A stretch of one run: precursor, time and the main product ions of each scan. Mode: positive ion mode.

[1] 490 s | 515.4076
(227.1367,5)
(251.1827,16)
(252.1884,4)
(269.1924,11)
(270.2277,4)
(285.1768,6)
(287.2175,7)
(303.1815,26)
(305.2184,100)
(306.2193,18)
(307.2126,10)
(513.3655,6)

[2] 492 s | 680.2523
(337.1040,51)
(338.1089,9)
(365.1349,100)
(366.1386,23)
(615.4326,5)
(677.4694,5)

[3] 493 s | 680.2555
(337.1045,47)
(338.1074,11)
(365.1355,100)
(366.1387,20)

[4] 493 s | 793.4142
(109.0748,8)
(117.0982,8)
(127.0677,7)
(133.0850,18)
(153.1255,7)
(163.0376,6)
(185.0945,7)
(203.0282,6)
(221.1175,7)
(249.1038,7)
(273.1837,7)
(337.1042,58)
(338.1063,20)
(365.1364,85)
(366.1390,20)
(366.3720,7)
(367.1388,11)
(367.3580,7)
(369.2920,19)
(385.3199,7)
(396.2025,8)
(399.2541,8)
(420.3330,6)
(451.2680,100)
(452.2688,35)
(453.2728,10)
(476.1826,7)
(480.3452,9)
(481.3290,6)
(483.3757,7)
(605.5635,8)
(736.3712,6)
(789.5222,8)
(790.4690,10)
(791.4901,7)
(791.5443,7)

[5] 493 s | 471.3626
(90.9847,6)
(123.1169,5)
(135.1169,5)
(139.1119,5)
(147.1130,5)
(164.0706,5)
(175.1132,4)
(189.1509,6)
(191.1431,4)
(191.1810,5)
(199.1456,6)
(207.2061,4)
(221.1307,4)
(225.1290,5)
(229.1641,6)
(231.0580,5)
(245.2141,4)
(249.0974,5)
(261.1172,4)
(281.0810,6)
(295.2306,5)
(297.2158,4)
(320.1826,4)
(323.2076,5)
(354.2101,5)
(357.2359,5)
(361.2961,5)
(368.2007,4)
(385.2749,4)
(415.2668,5)
(435.2083,5)
(436.3263,4)
(443.3096,4)
(452.3588,7)
(456.3552,5)
(471.3635,100)

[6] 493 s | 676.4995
(184.0710,7)
(337.1050,39)
(338.1068,6)
(365.1347,100)
(366.1398,13)

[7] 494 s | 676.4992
(163.0737,9)
(184.0723,14)
(337.1041,54)
(338.1042,6)
(365.1343,100)
(366.1378,15)

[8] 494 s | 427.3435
(105.0384,11)
(105.0699,17)
(107.0855,17)
(109.1006,8)
(121.0738,8)
(125.0825,8)
(131.0822,8)
(133.1026,17)
(135.1160,17)
(137.1331,9)
(141.0746,8)
(147.1208,11)
(159.1165,15)
(164.9238,8)
(171.1124,9)
(173.1315,10)
(178.0115,11)
(179.0697,16)
(180.0716,8)
(189.1296,8)
(189.1667,11)
(190.9526,8)
(197.0807,14)
(197.1296,8)
(198.1448,10)
(199.1485,10)
(203.1733,9)
(205.0941,8)
(213.1607,17)
(247.2399,11)
(255.1685,9)
(258.1896,8)
(306.2590,8)
(329.0898,8)
(340.3031,8)
(427.3376,100)

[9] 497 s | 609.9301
(97.1036,20)
(115.0739,31)
(117.0908,44)
(118.0944,25)
(141.1259,35)
(175.1304,49)
(177.1094,23)
(181.0815,19)
(189.1068,20)
(233.1759,43)
(272.2700,20)
(273.2113,21)
(283.2622,30)
(291.2152,20)
(296.1553,20)
(301.2863,22)
(313.2008,29)
(325.1886,22)
(337.1068,52)
(338.1145,40)
(365.1354,26)
(369.1664,26)
(373.1140,21)
(389.2495,21)
(395.3634,100)
(396.3718,46)
(411.3580,86)
(412.3628,69)
(413.3572,26)
(482.3796,26)
(574.1953,23)
(606.3998,21)
(607.3326,30)
(607.3845,31)
(607.8886,22)
(608.3207,28)

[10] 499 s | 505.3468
(145.0976,2)
(153.0909,3)
(155.0688,2)
(197.1306,2)
(201.1479,3)
(206.1493,2)
(215.0891,5)
(217.0718,2)
(219.1727,2)
(231.1388,2)
(233.1164,2)
(241.1443,2)
(261.1007,2)
(264.1197,2)
(268.1889,3)
(272.1574,2)
(275.0877,2)
(290.2524,2)
(310.1265,3)
(337.1140,3)
(337.1592,4)
(347.2104,2)
(382.3389,2)
(391.2166,2)
(409.2971,3)
(421.3125,2)
(465.3206,3)
(466.3421,5)
(472.3477,3)
(473.3200,2)
(484.3030,2)
(486.3136,2)
(502.3832,22)
(503.2999,2)
(503.3755,9)
(505.3482,100)

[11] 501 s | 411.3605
(77.0376,42)
(91.0558,96)
(93.0664,43)
(107.0495,100)
(107.0844,71)
(109.1033,55)
(110.0754,35)
(119.0833,60)
(121.0632,45)
(145.1030,81)
(147.1105,66)
(156.0839,37)
(161.1345,33)
(163.0108,39)
(163.0724,35)
(163.1470,43)
(165.1250,49)
(175.1531,55)
(176.0829,41)
(177.1623,37)
(179.1345,39)
(197.1322,44)
(201.1612,42)
(208.0495,52)
(213.1583,35)
(223.1423,40)
(237.1631,41)
(252.1873,35)
(253.1976,33)
(265.0809,52)
(269.1875,35)
(365.0687,39)
(365.1472,35)
(371.2502,52)
(387.2528,36)
(409.3461,33)

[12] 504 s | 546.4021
(127.0361,2)
(127.1498,2)
(131.0817,2)
(135.0434,2)
(135.0780,2)
(145.0054,2)
(147.0634,2)
(149.0942,3)
(163.1149,2)
(171.0657,2)
(187.1071,2)
(193.1290,2)
(193.1915,2)
(207.0724,2)
(215.1756,1)
(225.1641,2)
(232.0876,2)
(233.0786,5)
(251.0162,2)
(251.1560,2)
(265.1069,2)
(283.1526,2)
(289.2479,3)
(333.2816,3)
(337.1052,27)
(338.1022,5)
(359.2122,5)
(361.2118,2)
(417.2911,2)
(421.2218,2)
(454.2398,2)
(501.3206,2)
(519.5198,2)
(527.4000,2)
(529.3169,2)
(546.4052,100)

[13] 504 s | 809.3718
(86.0941,5)
(136.0797,5)
(147.0821,5)
(161.0992,4)
(166.0665,5)
(184.0727,71)
(207.9984,5)
(249.1832,5)
(267.1524,5)
(275.1985,5)
(293.1953,5)
(300.2884,8)
(328.2587,5)
(337.1004,52)
(339.1155,4)
(365.1354,10)
(367.2002,4)
(412.2903,4)
(443.1610,5)
(451.3750,5)
(453.2162,5)
(465.2768,8)
(465.3321,12)
(466.3366,9)
(471.1840,5)
(476.3309,5)
(483.3444,4)
(493.3161,11)
(495.2547,100)
(496.2580,36)
(497.2578,7)
(507.3004,7)
(628.5519,4)
(805.5494,7)
(806.5563,6)
(807.5159,4)

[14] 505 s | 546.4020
(147.0843,5)
(152.0750,4)
(162.1035,5)
(166.1051,4)
(177.1273,5)
(183.0290,4)
(201.1234,4)
(211.1534,5)
(221.0392,5)
(233.0762,11)
(246.0788,5)
(249.1495,4)
(261.1155,5)
(268.1575,4)
(271.1907,5)
(277.0676,4)
(325.2693,4)
(333.2830,4)
(337.1024,100)
(338.1091,14)
(376.2107,4)
(493.2638,6)
(534.2877,4)
(544.8598,5)
(546.4058,89)

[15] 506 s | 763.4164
(184.0714,63)
(185.0744,6)
(337.1000,6)
(365.1467,7)
(445.2284,4)
(449.3002,100)
(450.3022,30)
(451.3142,6)
(467.3054,4)
(760.5883,5)

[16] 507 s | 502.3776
(87.0438,2)
(111.0446,2)
(136.0783,2)
(137.1347,2)
(154.0857,1)
(169.1105,2)
(175.1059,2)
(186.0714,1)
(201.0526,2)
(220.1226,2)
(233.2237,2)
(261.1103,4)
(261.1566,1)
(315.1806,2)
(329.2098,2)
(377.2047,2)
(379.2589,2)
(379.3406,2)
(420.3383,2)
(440.3609,2)
(468.3297,2)
(473.3350,1)
(499.3418,2)
(502.3776,100)

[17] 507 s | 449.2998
(84.0880,9)
(91.0516,5)
(97.1052,5)
(107.0816,8)
(133.0877,11)
(133.1224,10)
(135.1197,7)
(143.0836,18)
(149.0578,5)
(152.9940,12)
(160.0808,6)
(161.0948,7)
(170.0359,6)
(171.1134,6)
(179.1163,7)
(181.0984,6)
(195.1198,6)
(201.1297,8)
(205.1250,7)
(215.1265,9)
(217.1585,6)
(220.1357,5)
(226.9466,6)
(239.1452,11)
(261.2073,6)
(323.2655,6)
(329.3167,6)
(339.2577,6)
(346.3154,6)
(394.3624,6)
(395.3023,5)
(403.2458,6)
(428.3228,6)
(433.3404,5)
(447.2911,11)
(449.3006,100)

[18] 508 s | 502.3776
(95.0117,3)
(97.0564,5)
(109.0546,3)
(121.0620,10)
(125.0924,4)
(142.0868,5)
(149.0592,3)
(156.0618,5)
(165.0841,5)
(167.0312,4)
(171.1069,4)
(175.1084,4)
(185.1062,3)
(195.1362,3)
(205.1180,4)
(205.1592,4)
(225.1579,4)
(241.0341,4)
(245.0289,4)
(275.2685,4)
(283.0797,4)
(289.2544,3)
(296.8661,3)
(301.2525,3)
(328.2255,3)
(339.2870,3)
(363.2890,3)
(389.2250,5)
(413.3156,4)
(415.2912,4)
(425.3471,6)
(439.4649,5)
(455.3560,4)
(466.3770,3)
(479.9857,3)
(502.3767,100)

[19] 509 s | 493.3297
(113.0229,10)
(123.1192,4)
(125.1020,7)
(127.1170,5)
(135.0820,5)
(139.0000,8)
(143.1076,6)
(147.0078,5)
(147.0789,6)
(151.1144,5)
(174.0249,6)
(177.0914,6)
(185.1337,4)
(199.1118,5)
(209.1341,6)
(211.0908,5)
(213.1714,4)
(215.1455,7)
(229.1985,4)
(233.2308,6)
(245.1317,7)
(251.0482,5)
(252.0524,6)
(307.1084,18)
(357.2437,4)
(357.2717,5)
(363.1718,4)
(364.1858,5)
(391.3432,4)
(397.3030,4)
(413.3106,6)
(451.3575,5)
(457.3403,4)
(477.3329,11)
(491.3375,8)
(493.3249,100)

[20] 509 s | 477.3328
(101.0595,3)
(107.0838,3)
(124.0798,4)
(133.0905,4)
(134.1046,4)
(141.0159,3)
(151.0342,4)
(161.1346,4)
(162.0934,4)
(164.9232,4)
(167.0745,3)
(171.1283,3)
(175.1129,3)
(186.1348,3)
(187.1167,3)
(201.1209,2)
(213.1671,3)
(217.1202,2)
(218.0220,4)
(225.0376,4)
(237.1315,4)
(237.1688,3)
(241.1915,2)
(251.0421,8)
(267.2088,3)
(273.1866,4)
(301.2621,3)
(322.3259,3)
(325.2983,4)
(331.2184,3)
(335.1916,3)
(343.3188,2)
(363.2504,3)
(447.3077,4)
(475.3177,5)
(477.3305,100)

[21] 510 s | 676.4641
(158.0800,5)
(163.0750,6)
(184.0700,4)
(337.1035,58)
(338.1057,5)
(365.1333,100)
(366.1401,12)
(512.4271,12)
(514.4093,19)
(515.4119,5)
(674.4786,4)

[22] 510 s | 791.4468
(149.0563,6)
(163.0699,6)
(184.0717,52)
(271.2722,4)
(337.1045,100)
(338.1034,26)
(365.1397,16)
(427.3156,5)
(449.2964,21)
(450.3120,11)
(467.3087,6)
(475.2866,5)
(477.3344,47)
(478.3357,14)
(479.2316,4)
(493.3315,8)
(495.3457,7)
(603.5259,5)
(604.5438,4)
(605.5557,10)
(606.5556,9)
(607.5639,5)
(765.3193,4)
(787.5897,5)
(789.5307,9)
(789.7543,4)

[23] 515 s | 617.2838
(109.0618,7)
(109.1040,7)
(133.0865,7)
(136.0515,6)
(148.0892,6)
(148.1200,6)
(169.0150,6)
(175.0918,6)
(177.1077,6)
(179.0689,7)
(182.1242,6)
(201.1624,7)
(202.2261,7)
(203.0507,7)
(221.1178,7)
(294.2082,8)
(305.1620,15)
(310.1764,6)
(312.2469,7)
(337.1029,13)
(338.1056,8)
(339.1286,6)
(343.2973,7)
(365.1361,12)
(366.1387,12)
(411.3647,8)
(415.2709,6)
(513.3163,6)
(529.4055,7)
(542.3483,7)
(543.1752,6)
(561.2191,8)
(580.8513,8)
(614.4296,17)
(615.4221,45)
(617.2846,100)

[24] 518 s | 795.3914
(133.0862,10)
(184.0729,54)
(185.0748,11)
(219.0945,8)
(277.2172,23)
(295.2223,8)
(310.2193,9)
(310.2821,9)
(321.2065,8)
(323.0380,11)
(337.1042,100)
(338.1103,31)
(349.1756,8)
(352.1705,9)
(365.1363,14)
(386.3518,8)
(414.2036,14)
(451.2961,9)
(459.3175,8)
(471.3457,11)
(477.3519,9)
(479.2578,48)
(480.2643,31)
(481.2757,91)
(482.2809,24)
(484.3780,8)
(601.3263,12)
(603.4506,8)
(611.4991,8)
(655.5607,13)
(657.3582,9)
(701.4465,9)
(761.5030,8)
(762.0319,10)
(773.4703,9)
(793.5398,8)

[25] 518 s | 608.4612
(138.1361,10)
(149.0931,24)
(157.0978,10)
(159.1205,20)
(161.0966,10)
(163.1568,10)
(177.1270,13)
(179.1071,12)
(180.9746,9)
(185.1500,10)
(203.1465,12)
(213.1632,14)
(215.1263,73)
(231.1663,9)
(239.1827,21)
(247.1791,12)
(259.1535,11)
(271.2012,21)
(273.2520,9)
(297.1848,9)
(337.1001,16)
(365.1267,11)
(380.2239,9)
(383.3690,10)
(384.3779,17)
(391.8212,10)
(393.3482,46)
(394.3590,11)
(411.3588,96)
(412.3650,29)
(413.3768,12)
(429.3684,100)
(430.3704,16)
(431.3744,12)
(549.2639,15)
(605.3984,17)

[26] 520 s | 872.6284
(133.0853,5)
(161.1822,4)
(163.0750,4)
(221.1367,7)
(309.2776,100)
(310.2801,14)
(321.2424,4)
(337.1041,5)
(424.3214,4)
(435.2253,5)
(449.2468,4)
(515.3447,4)
(596.3193,5)
(603.4370,5)
(631.4672,5)
(872.6285,7)

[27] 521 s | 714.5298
(89.0612,10)
(95.0825,9)
(134.0882,13)
(151.1477,8)
(160.9544,12)
(173.1139,10)
(177.1103,16)
(184.0650,18)
(195.0367,12)
(195.1437,12)
(197.1497,9)
(209.1173,9)
(227.1246,14)
(260.2440,12)
(262.2219,8)
(263.2553,9)
(267.1631,8)
(279.2438,8)
(283.2597,100)
(284.2643,19)
(337.1025,8)
(339.2826,10)
(389.3234,9)
(401.2343,12)
(415.2405,12)
(423.1193,8)
(475.3354,9)
(507.4865,12)
(514.4584,8)
(567.3915,11)
(575.4998,14)
(577.4857,9)
(682.5146,8)
(698.8123,11)
(711.5354,10)
(714.5236,12)

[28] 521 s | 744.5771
(125.0002,7)
(147.0748,4)
(184.0729,100)
(185.0726,11)
(215.1298,5)
(226.9461,7)
(228.2275,4)
(308.2880,5)
(337.1021,7)
(341.3039,7)
(365.1302,4)
(365.1580,4)
(427.2419,8)
(429.2428,5)
(462.2161,4)
(603.5289,9)
(604.5409,11)
(605.5483,10)
(741.4871,4)

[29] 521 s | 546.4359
(109.1034,8)
(114.0249,7)
(134.1011,8)
(136.0721,7)
(137.0617,10)
(142.0903,8)
(154.0973,12)
(155.0659,7)
(157.0238,7)
(159.1142,9)
(164.9185,14)
(164.9390,7)
(165.1290,10)
(172.0941,8)
(181.1545,10)
(182.0836,9)
(190.1080,26)
(191.1075,11)
(205.1054,7)
(213.0405,8)
(215.1292,10)
(233.0736,9)
(235.1615,8)
(257.1333,7)
(337.1043,100)
(338.1059,11)
(339.1140,11)
(349.2659,9)
(373.2163,8)
(387.2378,10)
(423.3611,8)
(510.4051,7)
(528.4021,9)
(529.4219,10)
(543.3708,8)
(544.3806,7)

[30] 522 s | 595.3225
(98.9816,9)
(133.0849,9)
(155.0702,10)
(162.9795,15)
(163.1044,8)
(180.9901,52)
(183.0989,9)
(199.0008,31)
(200.0408,8)
(219.0055,27)
(230.1502,8)
(234.9977,23)
(237.0492,27)
(239.1422,8)
(244.9486,11)
(244.9860,19)
(247.0642,9)
(253.1806,8)
(255.2063,8)
(262.9952,100)
(264.0117,12)
(276.0463,9)
(281.1678,8)
(291.0621,8)
(319.0538,29)
(337.0623,12)
(337.1119,10)
(365.1362,11)
(376.1238,9)
(381.3442,15)
(382.3567,9)
(395.3604,8)
(449.1989,17)
(479.2426,10)
(505.2620,10)
(562.8669,8)

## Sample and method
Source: Homo sapiens
MS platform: maXis
Study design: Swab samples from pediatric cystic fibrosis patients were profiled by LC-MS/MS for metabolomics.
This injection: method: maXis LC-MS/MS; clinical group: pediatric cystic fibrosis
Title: Pediatric CF samples
Keywords: Cystic fibrosis, pediatric
Accession: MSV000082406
